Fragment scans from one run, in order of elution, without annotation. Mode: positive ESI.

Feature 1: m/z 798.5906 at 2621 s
strong (>30%): 184.0273 739.4999
medium (5-30%): 657.5718 740.4964 755.5280
weak (<5%): 412.3277 613.5784 615.5157 675.5580 756.5731

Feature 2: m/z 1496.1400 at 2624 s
strong (>30%): 734.5742 735.6052 736.6157 760.6151 761.6115 762.6050
medium (5-30%): 748.7245 749.6111 750.6216 774.7046 775.6288 776.7050 944.6914 1437.0529
weak (<5%): 918.7147 919.6462 945.7616

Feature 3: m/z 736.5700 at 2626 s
strong (>30%): 184.0167 185.0038
medium (5-30%): 186.0186

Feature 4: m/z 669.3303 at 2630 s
strong (>30%): 295.2330 652.2112
medium (5-30%): 277.2425 339.9773
weak (<5%): 613.4378

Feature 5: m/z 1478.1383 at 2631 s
strong (>30%): 718.5739 760.5870
medium (5-30%): 692.4970 717.8539 732.6084 734.5963 744.5977 761.5856 774.5944 943.7424 1419.1431
weak (<5%): 719.6011 762.6360

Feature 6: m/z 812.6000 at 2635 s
strong (>30%): 184.0266 627.5838
medium (5-30%): 184.9817
weak (<5%): 186.0168 311.3539 752.5912 753.6253

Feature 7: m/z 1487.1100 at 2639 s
strong (>30%): 884.6600 910.5525 1303.9381
medium (5-30%): 675.5831 690.6303 693.4823 703.8271 719.7194 756.8313 768.6604 769.6224 771.7125 782.6498 783.7045 786.6691 794.7174 798.6737 916.8730 939.3251 969.6356
weak (<5%): 761.8496 886.1056

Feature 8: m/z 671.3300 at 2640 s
strong (>30%): 295.2722 654.2983
medium (5-30%): 296.3440 297.2791 339.9889 341.0613 341.9590 653.4939 654.9053
weak (<5%): 615.5458

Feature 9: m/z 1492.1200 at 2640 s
strong (>30%): 732.5936 760.6122
medium (5-30%): 706.5983 731.6282 734.6292 746.6224 758.6243 761.6538 774.6013 786.6008 915.6870 943.7192 1433.0985
weak (<5%): 730.6506 762.6367 787.7029 800.6428 944.6970

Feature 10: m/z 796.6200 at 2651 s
strong (>30%): 184.0032 655.5711
medium (5-30%): 184.9909
weak (<5%): 185.9627 653.5565 654.5851 737.5367

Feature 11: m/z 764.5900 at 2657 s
strong (>30%): 184.0326 185.0092 186.0145 623.5441
medium (5-30%): 187.0322 378.2384 379.2552 705.5352 746.6432
weak (<5%): 188.0119 376.3225 380.2476 386.3228 387.3636 609.6117 721.4926

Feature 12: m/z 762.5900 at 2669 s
strong (>30%): 184.0247 185.0217
medium (5-30%): 186.0117 378.2704
weak (<5%): 385.2567

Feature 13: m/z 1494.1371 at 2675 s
strong (>30%): 734.5911 760.5959
medium (5-30%): 732.6072 733.5935 748.6083 761.6180 774.6037 943.6658 1435.1176
weak (<5%): 762.5930 917.7112

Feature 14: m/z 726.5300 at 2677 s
strong (>30%): 364.2447 365.2497 390.2686 585.5308
medium (5-30%): 337.2622 361.2613 362.2689 363.2643 366.2526 388.2735 708.5487
weak (<5%): 586.1866 667.4932

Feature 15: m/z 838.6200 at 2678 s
strong (>30%): 183.9999
medium (5-30%): 184.9957 653.5889
weak (<5%): 185.9947

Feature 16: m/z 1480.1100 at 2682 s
strong (>30%): 718.5902 719.5859 720.5989 734.6124 746.6576 760.6824 761.6025 762.5773
medium (5-30%): 706.6013 732.6290 733.7261 735.7755 745.6571 748.6340 774.6772 775.6729 776.7194 787.8214 877.4034 944.6473 945.6871 1421.1001

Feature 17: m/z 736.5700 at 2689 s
strong (>30%): 184.0328 185.0310
medium (5-30%): 186.0201
weak (<5%): 378.3526

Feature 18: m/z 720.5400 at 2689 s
strong (>30%): 579.5424
medium (5-30%): 184.0293 577.5787 578.6135
weak (<5%): 185.0124 580.2007

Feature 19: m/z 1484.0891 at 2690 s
strong (>30%): 734.7874 735.6898 748.7914 749.7096 750.6531 766.6533 768.6663 794.6373
medium (5-30%): 690.5342 692.6788 718.6837 722.6779 736.5173 740.5037 751.9629 760.8644 762.5516 763.6697 764.7236 780.4762 899.4637 933.5969

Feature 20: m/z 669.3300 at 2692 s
strong (>30%): 295.2478 652.2613
medium (5-30%): 277.2321 339.9598
weak (<5%): 651.0098

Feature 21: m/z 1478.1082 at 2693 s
strong (>30%): 718.5988 760.5852
medium (5-30%): 692.6050 716.7585 717.5959 732.7014 734.7166 744.7020 761.6167 774.6742 943.7126 1419.1371
weak (<5%): 691.4509 719.5917 730.7487 735.5701 758.5457 770.6479 786.6558 884.6678 901.7557 917.7566

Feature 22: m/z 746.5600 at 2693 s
strong (>30%): 184.0268 605.5745
medium (5-30%): 603.5912 604.6132 703.5035
weak (<5%): 184.9429 577.5689 606.2156

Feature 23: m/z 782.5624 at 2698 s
strong (>30%): 184.0195 723.4893
medium (5-30%): 599.5087
weak (<5%): 641.5648 724.7324

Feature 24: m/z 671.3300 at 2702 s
strong (>30%): 654.2402
medium (5-30%): 295.2363 296.3182 297.3363 340.0559 341.0463 342.0496
weak (<5%): 277.2578

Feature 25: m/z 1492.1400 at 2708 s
strong (>30%): 732.5599 760.6003
medium (5-30%): 706.5045 734.5571 746.6100 758.5613 774.6521 786.6129 915.7131 943.6727 1433.1571
weak (<5%): 733.5388 748.6775 761.6365 787.7397 788.5635 800.7092 969.7311

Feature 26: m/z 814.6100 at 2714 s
strong (>30%): 184.0348 629.5735 673.5672 771.5289
medium (5-30%): 185.0195 186.0259 674.5580 755.5334 772.5991
weak (<5%): 627.5853 628.6378 691.6386 756.6418

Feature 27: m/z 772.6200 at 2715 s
strong (>30%): 184.0049 729.4975
medium (5-30%): 184.9610 631.5167
weak (<5%): 185.9784 603.5756 649.6024 713.5602

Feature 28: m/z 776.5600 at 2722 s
strong (>30%): 387.2883 390.2805
medium (5-30%): 184.0345 185.0094 364.2472 413.3034 416.2974 418.3129 591.5663 635.5625 758.5772
weak (<5%): 359.2549 391.2001 392.2660 577.5623

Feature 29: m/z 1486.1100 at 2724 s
strong (>30%): 718.6798 768.5656 794.6914
medium (5-30%): 690.6609 692.6992 693.5807 703.9428 704.7023 716.6771 744.6725 770.7211 782.6537 784.6960 796.7491 871.6937 873.8135 901.8987 920.8298 1279.1914 1427.1620 1428.0924 1469.0875

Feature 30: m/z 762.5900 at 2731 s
strong (>30%): 183.9906
medium (5-30%): 184.9943 185.9794 378.2167
weak (<5%): 385.2047

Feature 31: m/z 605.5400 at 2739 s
strong (>30%): 265.2133 266.2135 267.2344
medium (5-30%): 135.0755 137.1128 149.0560 151.0715 163.0716 165.1071 247.1934 248.2488 249.1965 321.2405 322.2917 323.2623 341.3812 531.5467 549.4064
weak (<5%): 153.0573 177.1668 550.4779 587.5239

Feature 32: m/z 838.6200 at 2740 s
strong (>30%): 184.0071 653.5509
medium (5-30%): 185.0124 654.1773
weak (<5%): 186.0271 652.6158

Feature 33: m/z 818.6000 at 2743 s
strong (>30%): 184.0335 677.5812
medium (5-30%): 550.3199 633.6005 758.5751 759.5645
weak (<5%): 508.3573 800.7186

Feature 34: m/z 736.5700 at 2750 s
strong (>30%): 184.0144 185.0072
medium (5-30%): 186.0115 378.2669
weak (<5%): 376.2475 718.5626

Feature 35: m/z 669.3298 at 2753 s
strong (>30%): 295.2362 652.2354
medium (5-30%): 277.2275 339.9707 613.4334
weak (<5%): 650.7728 652.8723

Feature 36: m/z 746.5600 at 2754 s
strong (>30%): 184.0388 605.5734
medium (5-30%): 603.5797 604.5880 703.4747
weak (<5%): 184.9305

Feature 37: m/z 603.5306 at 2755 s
strong (>30%): 265.2062
medium (5-30%): 135.0430 149.0454 247.1912 321.2472 529.5135
weak (<5%): 137.0475 151.1030 153.0233 163.0688 165.0814 263.2335 266.2280 319.2954 323.2568 339.2743 341.3450 511.5487 547.4724 585.4420

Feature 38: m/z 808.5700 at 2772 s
strong (>30%): 184.0268 749.5596
medium (5-30%): 625.5330 653.5873
weak (<5%): 667.5854 748.5187 750.5569

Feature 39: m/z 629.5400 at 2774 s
strong (>30%): 341.3039 342.2787 343.2948
medium (5-30%): 270.1845 345.2486 629.5467
weak (<5%): 203.1193 204.1413 269.1915 271.2000

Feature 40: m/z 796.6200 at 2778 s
strong (>30%): 184.0234 655.5540
medium (5-30%): 653.5802 654.5787 737.5171
weak (<5%): 184.9944 656.2912

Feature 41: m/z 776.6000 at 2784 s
strong (>30%): 184.0328 390.2593
medium (5-30%): 185.0334 186.0347 387.2889 392.3217 758.5911
weak (<5%): 364.2344 385.2873 391.3008 416.2757 418.3176 591.5627 635.5542

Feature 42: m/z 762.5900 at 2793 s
strong (>30%): 184.0440
medium (5-30%): 185.0262 186.0154 378.2587 577.5305
weak (<5%): 385.3453

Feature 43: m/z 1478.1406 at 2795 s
strong (>30%): 718.6041 760.6128
medium (5-30%): 732.6239 734.6069 744.6034 774.6172 901.6503 943.7164 1419.1627
weak (<5%): 719.6782 733.5758 745.7909 746.6597 748.6133 758.6155 759.6348 761.5151 917.6677

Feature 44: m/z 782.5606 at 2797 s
strong (>30%): 183.9813 627.5446 723.4963
medium (5-30%): 599.5127 641.5536
weak (<5%): 722.8263 724.1857

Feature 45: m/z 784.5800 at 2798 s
strong (>30%): 183.9919
medium (5-30%): 629.5450 724.5144 725.4969
weak (<5%): 184.9887 600.5015 628.5197 723.5245

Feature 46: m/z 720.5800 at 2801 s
strong (>30%): 184.0119
medium (5-30%): 185.0176 185.9991 579.5441
weak (<5%): 479.3386 480.3458 720.5837

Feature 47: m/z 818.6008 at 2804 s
strong (>30%): 184.0288
medium (5-30%): 550.3439 633.6078 677.5743 759.5693
weak (<5%): 184.7908 508.3694 676.5777 758.5765 774.5582 775.6064

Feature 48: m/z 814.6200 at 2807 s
strong (>30%): 183.9987 629.5753
medium (5-30%): 185.0031 186.0037 755.5603
weak (<5%): 628.6618 673.5279 771.4646

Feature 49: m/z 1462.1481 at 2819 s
strong (>30%): 718.6093 744.6246
medium (5-30%): 732.6212 758.6333 901.6879 927.7760 1403.1224

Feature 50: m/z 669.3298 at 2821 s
strong (>30%): 295.2580 613.4478 652.3032
medium (5-30%): 277.2384 339.9943 557.4603 651.6456
weak (<5%): 544.5945 650.5098

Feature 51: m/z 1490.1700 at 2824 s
strong (>30%): 744.6201 745.6451 746.6421
medium (5-30%): 758.6673 760.7366 770.6480 771.7283 772.7161 927.6895 929.7676 1431.1584
weak (<5%): 718.5990 719.6011 720.6964 759.6324 786.7280 928.7880

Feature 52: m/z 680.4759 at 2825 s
strong (>30%): 624.3898
medium (5-30%): 184.0805 535.5880 568.3897 623.3128 662.4777 663.4516
weak (<5%): 184.9943 311.1995 324.2358 557.5549

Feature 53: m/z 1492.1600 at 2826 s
strong (>30%): 718.5775 732.6245 744.6244 746.6219 747.6553 748.6041 760.6262 774.6218
medium (5-30%): 745.6205 758.5310 761.7150 762.6490 788.7148 901.7157 927.7787 929.7806 957.7244 1433.1190
weak (<5%): 706.6110 734.6358 772.6991 943.6503

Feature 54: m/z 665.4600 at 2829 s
strong (>30%): 609.3866
medium (5-30%): 552.3632 553.3400 608.5575 610.0927

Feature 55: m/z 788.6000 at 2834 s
strong (>30%): 184.0329
medium (5-30%): 185.0204 186.0161 603.5455
weak (<5%): 729.5491

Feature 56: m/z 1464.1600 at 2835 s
strong (>30%): 718.5845 746.6160
medium (5-30%): 719.5863 720.5740 732.5668 744.6212 745.6129 760.6292 901.7095 929.7683 1405.1532
weak (<5%): 733.6504 734.6456 747.4113 758.6650 759.6019

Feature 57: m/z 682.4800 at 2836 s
strong (>30%): 264.2716 345.2520 502.4606 536.4976 558.5051 665.5424 673.5304
medium (5-30%): 266.2729 325.2517 339.3803 361.2316 504.5989 520.6119 535.5543 547.4114 557.5436 626.4733 664.6311 674.3431
weak (<5%): 414.2250 490.6956 584.4102

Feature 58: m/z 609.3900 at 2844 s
strong (>30%): 553.3303
medium (5-30%): 355.0464 497.2900 552.3829
weak (<5%): 496.2845 554.0749

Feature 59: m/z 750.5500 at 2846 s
strong (>30%): 364.2404 387.2683 390.2522 392.2761 732.5548
medium (5-30%): 184.0298 185.0169 359.2454 361.2494 365.2114 609.6381
weak (<5%): 186.0870 366.3036 386.2939

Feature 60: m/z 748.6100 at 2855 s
strong (>30%): 184.0432
medium (5-30%): 185.0385 186.0396 364.2713
weak (<5%): 385.2789 705.5035 730.6243

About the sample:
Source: Homo sapiens
Acquired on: LTQ Orbitrap Velos
Preparation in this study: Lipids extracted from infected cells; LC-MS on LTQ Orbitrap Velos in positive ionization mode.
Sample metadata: method: lipidomics, positive ionization, LTQ Orbitrap Velos; material: cells; treatment: icSARS-CoV delta ORF6 mutant infection; strain: 2B4; dose: MOI 5; time: 0 h post-infection
Project: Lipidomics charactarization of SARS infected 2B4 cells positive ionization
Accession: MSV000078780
